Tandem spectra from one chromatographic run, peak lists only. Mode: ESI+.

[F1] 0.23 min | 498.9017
90.9638;96 158.9663;578 226.9523;1000 227.2444;45 227.8687;99 230.9244;115 249.9631;48 262.9696;70 280.9147;67 326.8850;64 336.9164;59 338.9276;99 348.8683;59 362.9329;289 366.9151;88 411.8650;78 438.8536;99 442.7863;80

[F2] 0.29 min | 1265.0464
226.9480;64 644.0147;1000 645.0145;332 772.6905;48 840.6569;58 868.9005;66 883.1644;46 885.2261;50 895.6806;58 904.2949;36 1068.4163;32 1070.5933;58 1174.1689;72

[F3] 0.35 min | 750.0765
129.0513;1000 346.9653;76 522.9462;104 564.0192;87 586.6782;128 643.8255;111 644.0074;385 646.0179;73 673.6708;66 677.8576;90 688.6635;56 729.9681;94

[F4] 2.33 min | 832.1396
175.0381;51 211.0962;141 211.1323;1000 212.1382;71 213.1335;68 226.9515;68 301.0924;44 354.8698;81 401.7348;63 580.1445;78 580.8239;81 588.9571;46 643.9138;49 644.0162;478 644.9905;120 645.0269;151 646.0104;44 747.9210;59 829.0486;76

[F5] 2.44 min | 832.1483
138.1525;94 207.1034;68 211.0998;85 211.1331;1000 212.1303;136 369.9807;62 422.8708;68 445.8576;85 466.7434;77 492.8839;102 560.5479;80 574.8305;71 596.8159;57 600.7555;108 610.6678;91 644.0052;304 668.6508;94 708.6627;71 710.7906;62 732.7369;71 761.7780;105 829.0435;68

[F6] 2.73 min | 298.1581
111.0451;155 150.0880;171 165.1002;114 220.0332;78 237.1072;90 243.1261;265 244.2439;69 250.9390;90 269.1503;73 271.1251;649 286.1537;184 298.1575;1000

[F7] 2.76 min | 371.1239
80.9474;46 111.0057;44 129.0508;52 173.0738;44 188.0723;41 190.0853;1000 191.0873;63 204.0301;361 205.0377;42 209.0929;67 220.0422;137 221.0318;790 223.0230;48 224.9836;46 253.0259;38 288.8133;38 298.1174;38 345.2387;38 353.1175;204 358.0043;47 369.3575;41 371.1265;919

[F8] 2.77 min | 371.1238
80.9470;63 188.0717;75 190.0842;1000 191.0894;52 204.0282;351 205.0376;83 220.0178;69 220.0424;198 221.0261;395 222.0477;54 223.0275;67 228.9402;54 247.9398;58 252.8051;58 286.9778;54 311.0038;67 326.9994;54 341.1127;67 348.0034;71 353.1141;109 354.1155;94 371.1223;593

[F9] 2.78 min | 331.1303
82.9434;11 122.9595;10 150.0928;40 151.1045;13 152.0894;19 180.0517;27 182.0629;38 183.0649;14 258.1312;36 269.8712;10 272.1473;28 282.2331;10 283.1275;68 285.1437;23 298.1523;34 299.1518;13 300.1720;33 301.0726;11 315.0982;14 316.1190;25 317.1124;29 331.1317;1000

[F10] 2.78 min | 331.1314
82.9453;10 120.0775;15 150.0922;42 168.1067;15 169.8699;15 178.9135;13 182.0676;17 254.1922;11 258.1367;26 272.1491;29 273.1511;32 282.7231;22 283.1317;45 284.1367;41 286.1593;11 287.0844;11 297.1491;26 298.1471;63 301.0847;15 316.1028;39 329.0825;18 331.1312;1000

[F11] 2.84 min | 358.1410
152.0876;33 180.8858;28 185.1193;35 224.1199;55 234.8857;38 234.9604;31 259.0301;33 271.1624;52 282.1575;44 283.1221;83 285.1447;92 286.1652;31 287.1464;35 298.1522;34 299.1671;35 300.1653;182 301.1656;34 316.9327;41 325.7803;33 325.9479;74 333.1543;28 358.1425;1000

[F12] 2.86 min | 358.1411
131.0034;34 133.0893;53 134.0212;55 152.0905;143 165.0999;49 220.9421;64 242.1229;38 257.0646;62 257.1476;46 282.1231;30 283.1281;143 285.1469;211 299.1582;58 300.1650;318 314.9105;41 322.2188;46 331.1068;25 339.1454;46 339.7184;64 341.0204;40 355.9545;83 358.1418;1000

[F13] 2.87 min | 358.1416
77.8891;35 147.1531;38 149.0837;93 150.0760;52 152.0914;99 214.8839;34 241.1165;38 242.1286;39 253.1175;32 272.9510;41 282.1555;34 284.1342;33 285.1440;268 286.1439;81 297.1450;32 297.8965;35 299.1589;176 300.1671;521 301.1758;53 314.0939;50 332.1320;39 358.1436;1000

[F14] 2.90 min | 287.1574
83.8781;23 201.0584;36 229.0603;36 247.0754;27 262.9499;64 271.1308;41 271.9556;29 272.1376;169 283.0888;25 287.1579;1000

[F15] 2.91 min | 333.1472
83.0211;24 120.0821;20 150.0916;184 151.0985;77 152.0895;83 166.0289;56 182.0642;384 183.0668;22 184.0611;37 230.9959;31 258.1290;17 263.0746;17 283.1240;19 289.1093;17 297.1459;26 299.1617;20 300.1720;113 301.1707;47 302.1672;18 331.1300;168 331.2097;87 333.1492;1000

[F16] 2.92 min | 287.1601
90.9804;71 138.0819;53 158.9646;48 206.9357;64 226.9724;50 230.0856;71 232.2296;52 237.0920;55 244.1392;67 247.0780;50 247.8399;31 252.2024;40 265.0775;50 272.1363;202 273.1334;28 287.1590;1000

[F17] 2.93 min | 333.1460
82.9352;25 150.0900;145 151.1039;66 152.0852;113 168.1130;22 170.0604;45 182.0647;130 183.0450;31 217.1122;25 272.1630;33 283.1297;38 285.1037;45 291.0966;28 297.1486;33 298.1513;31 299.1514;42 300.1657;63 310.2261;28 318.1187;32 331.1321;353 331.2115;145 333.1466;1000

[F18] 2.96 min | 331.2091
120.0796;216 121.0844;196 137.0828;190 150.0771;163 152.0924;307 179.0440;170 182.0687;536 206.8852;235 223.1196;183 226.8943;157 230.9899;242 258.1319;229 272.8847;268 283.1188;229 287.1610;222 298.1212;183 298.1523;366 301.1744;209 314.2025;196 316.1041;791 329.1905;209 331.2096;1000

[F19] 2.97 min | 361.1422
170.8591;73 228.1114;96 242.9859;62 243.1316;44 250.9350;81 256.1011;55 271.1251;158 272.1732;70 281.0439;68 284.9206;109 299.0664;249 299.1237;1000 300.1293;81 301.9022;101 311.8127;109 313.1309;132 314.1269;94 329.1130;122 333.2490;75 338.9388;65 359.1438;120 361.1433;922

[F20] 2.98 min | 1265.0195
643.9103;58 644.0107;1000 645.0192;148 880.6373;55 918.3108;79 922.2064;111 1027.4805;84 1031.2329;61 1036.6687;53 1087.1357;71 1124.6062;74 1137.0258;106 1145.9585;69 1148.9833;71 1151.4253;71 1155.5051;55 1168.6202;69 1179.1263;90 1182.9376;84 1189.0928;55 1242.0591;79 1257.7753;119

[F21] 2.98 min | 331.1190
80.9462;509 99.9854;679 113.0686;622 118.9920;1000 137.0699;622 144.9959;868 152.0904;603 159.0203;585 168.0989;509 183.0411;660 204.9284;679 220.0377;509 223.1218;566 255.1335;603 271.1255;830 272.1545;528 282.1163;509 297.1421;528 299.1014;773 299.1723;471 301.0882;603 306.2076;434

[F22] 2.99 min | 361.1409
80.9467;60 242.7963;73 271.1268;47 278.9317;51 283.0924;53 286.1429;80 299.0707;62 299.1247;640 301.1397;62 314.1371;44 315.1204;33 329.1155;244 331.1225;55 335.1434;42 361.1451;1000

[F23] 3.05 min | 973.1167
218.9232;92 278.8913;82 346.9691;54 349.1973;67 393.1130;95 458.8230;115 523.3807;79 539.7996;87 542.8868;97 568.7408;56 614.7422;74 625.5908;79 627.7186;54 644.0120;1000 645.0152;138 646.0157;56 807.5811;82 836.9047;77 871.8266;69 886.7776;126 892.4996;54 912.8258;54

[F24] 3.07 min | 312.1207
114.8473;36 189.0207;126 195.1008;86 196.8599;73 207.0510;57 213.0395;28 230.0663;57 231.0193;26 246.0958;51 252.9147;33 253.0594;47 258.0894;52 270.0871;36 271.0915;48 277.1688;60 278.1522;61 288.8303;38 310.1361;36 312.1230;1000

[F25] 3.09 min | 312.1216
81.0673;63 149.0562;46 176.1206;34 215.1356;51 229.0612;56 230.0794;57 236.1204;45 243.0741;31 244.0777;45 251.1287;28 254.9001;63 266.0284;48 276.1466;42 283.0148;57 302.8748;46 312.1223;1000

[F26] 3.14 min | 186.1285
84.9619;48 97.0412;61 115.9454;102 127.0953;312 128.9866;30 144.9917;67 145.1045;247 163.0893;63 163.1164;1000 164.1194;33 164.8901;43 165.1121;56 181.1357;63 186.1318;43

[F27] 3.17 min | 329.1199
133.9823;212 144.9829;168 155.0100;314 183.0487;248 197.0769;124 223.1163;416 248.0590;204 254.1103;182 267.0744;270 274.1298;204 277.0815;219 283.0880;394 288.0804;241 289.0831;212 295.1439;1000 307.2192;248 314.0696;314 314.0906;314 329.1154;569

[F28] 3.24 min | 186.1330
75.0254;151 77.0041;84 79.0222;112 89.0353;75 107.0507;158 126.0263;65 127.0947;263 128.0945;117 135.0765;98 145.1062;212 146.1098;156 154.0240;56 163.1164;1000 164.1161;198 181.0966;63 181.1236;424 186.1356;252

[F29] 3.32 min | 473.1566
99.9765;86 195.2017;75 202.0590;92 232.0476;132 236.9041;80 255.1294;100 262.0931;86 300.1513;83 306.0861;103 308.9346;89 320.8169;86 350.8911;86 357.1523;100 371.0108;86 372.7743;89 400.1239;92 408.1329;80 410.7177;109 425.1469;149 432.8581;86 471.3004;95 473.1573;1000

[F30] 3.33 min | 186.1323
77.0228;42 83.0838;40 84.9588;36 122.9895;24 127.0916;325 139.0806;59 143.9602;47 144.9969;43 145.1028;251 146.0990;59 160.9610;36 162.9696;45 163.1163;1000 164.1167;205 181.1286;271 181.2071;35 186.1316;137

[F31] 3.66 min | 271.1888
99.9833;46 133.1006;57 135.0802;33 195.1177;34 196.1409;49 210.8998;45 212.9779;40 219.0031;60 235.2056;54 247.0736;54 255.1584;168 269.2403;61 271.1885;1000

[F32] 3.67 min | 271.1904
79.0542;181 80.9476;144 125.0935;149 134.9644;149 149.0967;181 184.9777;167 214.9626;74 230.2491;140 255.1692;233 256.2645;209 271.1887;1000

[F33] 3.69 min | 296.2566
136.9579;57 149.0977;66 227.0452;44 230.9904;46 275.0418;40 296.2580;1000

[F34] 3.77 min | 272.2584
80.9500;131 83.0212;118 140.9740;65 171.0792;91 181.1012;105 189.2033;157 246.0519;78 249.0274;105 254.2071;101 254.2495;1000 255.2493;225 256.2645;101 270.3314;108

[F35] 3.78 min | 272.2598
83.0221;188 179.0202;88 197.0444;196 197.0678;112 207.1418;77 211.9860;138 212.9759;108 228.9764;131 247.9640;181 254.2455;896 255.2480;281 266.7573;77 272.2618;1000

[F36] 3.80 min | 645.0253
99.9846;717 223.1293;435 254.8296;522 301.0038;717 336.8629;544 340.9214;544 356.9788;500 372.8951;391 392.8904;631 395.1888;587 406.7838;631 418.0383;1000 440.8805;674 447.1991;848 520.6651;609 525.1699;565 527.8720;522 528.8504;761 544.8602;435 556.7906;522 572.9262;413 621.0307;609

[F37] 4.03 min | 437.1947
115.9607;49 170.9760;19 188.9203;38 192.8477;30 221.0140;22 273.1140;22 273.8498;41 274.9117;23 310.1648;31 314.8633;32 348.9567;24 353.7377;19 369.1668;34 374.8351;44 386.8092;34 392.8419;27 395.0876;21 430.0312;39 435.1834;35 437.1972;1000

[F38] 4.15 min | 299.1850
80.9476;77 150.1036;74 181.1230;77 237.1141;58 241.0284;121 256.8441;96 260.0990;113 273.0174;55 281.2787;55 295.1609;72 299.1866;1000

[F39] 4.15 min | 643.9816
113.0592;326 214.9171;279 313.8806;221 329.1133;279 330.1166;326 386.9731;256 414.9054;454 442.7827;221 455.1064;256 461.8853;198 469.8580;419 528.2084;279 535.1710;198 536.8578;372 544.0049;314 545.9286;302 585.2733;314 609.3434;361 640.9984;233 641.3333;1000

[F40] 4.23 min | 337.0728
80.9434;87 221.1886;112 250.9374;46 275.1395;89 280.0812;84 320.9622;51 335.2162;61 337.0751;1000

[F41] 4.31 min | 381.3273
111.0364;500 130.8324;500 165.0829;403 169.0542;677 210.9362;403 251.2097;355 253.0963;436 253.3001;371 271.1518;468 307.1307;387 320.9047;500 328.9185;548 339.9274;403 343.1298;355 358.8943;339 363.3162;1000 364.3541;468 370.0172;645

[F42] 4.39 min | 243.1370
200.0894;139 204.1121;100 226.2236;44 243.1357;1000

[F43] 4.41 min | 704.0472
184.0740;57 271.8270;102 282.9384;61 288.8198;74 294.9319;67 428.8566;43 437.2136;59 445.0154;52 448.8257;78 473.9113;74 499.7131;80 537.0233;70 540.0962;46 586.7388;50 632.7296;72 633.8512;50 643.2247;61 643.9363;61 644.0144;1000 645.0125;237 646.0127;65 660.9844;57

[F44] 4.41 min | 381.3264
83.0200;93 194.9186;88 218.9374;54 269.0123;96 286.2564;96 287.9361;62 328.8155;71 340.9608;48 363.3112;121 366.3007;96 379.1770;48 379.2838;93 381.3291;1000

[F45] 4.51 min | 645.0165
158.9378;692 234.9232;442 301.1775;596 349.8580;538 359.9934;404 404.7443;442 470.4998;1000 530.9916;365 541.0197;500 642.4698;346 643.1511;461

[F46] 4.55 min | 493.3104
97.9926;83 220.9312;83 267.9298;96 304.8553;70 308.8024;67 312.7764;83 339.1203;80 340.1642;83 350.7536;118 365.2160;102 387.2556;61 387.8615;92 388.2744;115 392.7738;67 427.1610;73 433.1953;137 452.7903;51 460.1967;127 468.7346;54 475.1932;134 491.7625;108 493.3167;1000

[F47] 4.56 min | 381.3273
111.0372;83 141.0678;114 217.9342;86 222.8996;57 234.1980;75 295.8041;86 321.2314;75 324.0539;57 381.3306;1000

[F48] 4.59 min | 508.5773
256.0067;68 270.8603;116 281.2089;85 284.3301;99 315.1744;91 330.9499;54 372.8522;111 443.1458;85 449.2215;48 484.1866;62 506.5107;48 506.5533;82 508.5844;1000

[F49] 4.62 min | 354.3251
99.0652;78 107.0507;78 113.0789;319 131.0936;156 135.0881;122 147.0770;84 153.1074;96 167.0824;81 170.1531;119 243.9120;116 295.2881;159 296.2825;70 297.7846;58 312.8975;78 313.2933;333 314.1409;61 315.3043;64 331.3074;1000 332.3076;186 350.3181;61 352.1530;70 352.3058;84

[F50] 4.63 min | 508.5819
177.1246;52 254.8390;60 288.9297;66 293.2385;56 295.1123;54 313.0504;58 381.3378;78 405.1273;42 429.3234;56 444.1874;68 465.6788;42 485.8116;48 508.5788;1000

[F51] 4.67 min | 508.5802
153.1289;109 196.1407;72 206.9315;36 208.8746;34 212.9493;77 216.9794;60 239.0903;60 252.8929;77 262.9255;40 288.7903;64 312.8469;51 340.9266;62 344.7870;47 363.9029;100 406.9406;38 432.0891;66 508.5814;1000

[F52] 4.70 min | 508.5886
80.9486;1000 160.9855;436 178.0299;509 255.1560;637 263.0787;782 286.9495;728 304.8245;546 351.1749;346 361.9120;473 365.1162;782 374.8245;600 386.4392;346 407.2495;600 422.9398;509 433.2013;546 446.2091;346 449.5161;637 454.3983;400 455.3759;800 468.8587;382 490.8724;891 506.5660;546

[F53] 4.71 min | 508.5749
80.9475;56 139.0363;32 219.1743;58 262.8862;39 284.3329;41 285.3361;47 306.8870;39 448.1696;41 451.1970;34 473.1201;51 503.3393;36 505.4662;43 508.5817;1000

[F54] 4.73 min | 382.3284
131.0866;151 135.0091;92 192.9277;118 203.7874;121 210.9770;125 280.0496;132 301.1521;81 321.0926;77 327.1344;81 340.0644;129 347.2948;92 349.9897;158 365.2914;151 382.3301;1000

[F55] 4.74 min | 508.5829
159.9668;29 272.7988;55 284.3266;91 296.9125;88 315.9612;48 322.7902;36 323.9296;30 344.7936;64 389.8990;50 435.9151;43 448.2570;50 467.2210;46 485.7932;50 505.7953;39 508.5819;1000

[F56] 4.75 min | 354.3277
75.0175;77 77.0029;210 99.0629;107 101.0422;140 121.0684;63 127.0922;154 131.0855;77 145.1060;79 149.0999;79 161.9482;112 165.0977;61 200.1037;75 235.2476;54 240.0593;79 295.2752;82 303.2770;84 313.2899;224 331.3013;1000 332.3094;84 333.3107;68 349.3188;166 350.3147;84

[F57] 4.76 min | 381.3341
80.9445;33 115.9583;28 127.0297;45 129.9841;32 134.9642;56 136.0553;38 206.8901;51 235.9145;41 243.9279;22 348.2920;31 363.3228;59 365.2942;83 366.2963;35 375.1734;45 381.3296;1000

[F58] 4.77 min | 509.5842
138.9019;137 205.0469;141 227.1874;132 265.8885;146 275.0855;117 282.9314;137 312.8556;122 323.1259;107 326.9142;98 336.0092;146 391.1805;117 403.8486;176 406.7003;112 409.9483;127 421.2275;112 423.1871;93 444.2744;122 450.9692;88 463.9265;161 481.8124;146 507.3289;337 509.5890;1000

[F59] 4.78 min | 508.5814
80.9458;48 138.9109;46 251.1088;24 256.8250;26 282.2860;21 305.7962;29 330.7966;52 337.1012;39 392.2226;46 404.2591;28 421.7734;48 425.7598;25 430.7575;24 443.2976;49 451.2701;25 473.0280;37 474.2165;34 481.0006;18 488.0290;33 489.4327;24 508.5822;1000

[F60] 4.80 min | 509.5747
139.0611;377 141.9680;377 165.0164;435 170.0220;377 195.0082;1000 201.9373;478 264.8538;580 269.0612;609 274.8599;232 325.1176;435 330.9199;391 347.2520;261 358.1771;232 365.1908;275 383.0011;377 423.2215;478 435.0492;348 439.1595;377 451.8222;348 480.8206;377 491.8417;551 507.3284;333

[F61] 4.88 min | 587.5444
87.0455;112 121.0630;106 146.0778;61 195.1223;80 207.1031;130 207.8262;90 263.1639;112 264.1698;66 295.1958;74 328.9262;80 329.2123;80 344.8542;72 394.8213;77 444.6914;53 460.2737;69 460.7900;98 525.0608;64 558.0065;106 567.5139;69 585.1302;112 585.9001;61 587.5491;1000

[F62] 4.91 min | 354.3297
75.0256;105 79.0195;111 91.0353;90 95.0143;130 97.1036;155 113.0772;111 117.0721;316 131.0858;170 181.1930;108 192.1234;111 269.2310;111 273.2406;152 295.2903;62 310.9243;87 313.2924;1000 313.3261;121 316.2340;81 331.3032;709 339.2320;155 349.3082;96 352.0021;65

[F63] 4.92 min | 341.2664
80.9475;141 148.9796;62 174.9729;71 177.1589;50 185.8860;41 222.0270;58 237.1035;33 238.8707;44 276.8779;54 314.2215;46 341.2703;1000

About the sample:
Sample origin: Homo sapiens
MS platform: maXis
Run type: standard
Title: DrugMetabolism
Keywords: fecal, urine, skin, healthy subjects, drug metabolism
